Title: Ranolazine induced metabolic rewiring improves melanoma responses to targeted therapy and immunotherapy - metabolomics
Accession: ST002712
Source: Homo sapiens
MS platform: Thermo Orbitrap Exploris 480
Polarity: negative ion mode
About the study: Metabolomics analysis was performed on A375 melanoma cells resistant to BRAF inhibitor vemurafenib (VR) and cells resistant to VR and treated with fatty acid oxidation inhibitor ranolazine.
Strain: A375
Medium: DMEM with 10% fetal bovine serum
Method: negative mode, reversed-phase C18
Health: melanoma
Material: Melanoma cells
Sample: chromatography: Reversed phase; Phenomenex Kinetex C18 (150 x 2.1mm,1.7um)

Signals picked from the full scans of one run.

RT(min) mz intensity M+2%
2.68 135.945 2.6e5 -
2.68 168.989 9.9e4 -
2.68 200.986 9.0e4 -
2.68 731.487 7.1e4 -
2.68 468.281 6.5e4 -
2.68 221.390 3.2e5 -
2.68 795.519 2.6e5 -
2.68 221.640 1.8e5 -
2.68 154.966 1.8e5 -
2.68 99.926 1.7e5 -
2.68 671.466 1.3e5 -
2.68 98.729 1.3e5 -
2.68 135.971 1.2e5 -
2.68 377.300 1.2e5 -
2.68 152.002 1.0e5 -
2.68 309.174 9.8e4 -
2.68 790.552 9.4e4 -
2.68 221.386 8.0e4 -
2.68 821.646 7.6e4 -
2.68 367.272 7.1e4 -
2.68 149.995 7.0e4 -
2.68 125.900 6.4e4 -
2.68 513.366 5.8e4 -
2.68 393.286 5.7e4 -
2.68 79.957 5.0e4 -
2.69 265.148 6.6e5 -
2.69 180.034 4.4e5 -
2.69 326.188 3.5e5 -
2.69 94.981 2.3e5 -
2.69 967.553 1.6e5 -
2.69 821.534 1.5e5 -
2.69 761.535 1.4e5 -
2.69 743.523 1.4e5 -
2.69 293.179 1.2e5 -
2.69 137.987 1.2e5 -
2.69 80.917 1.1e5 -
2.69 327.180 1.0e5 -
2.69 111.000 7.1e4 -
2.69 99.009 6.7e4 -
2.69 786.508 6.3e4 -
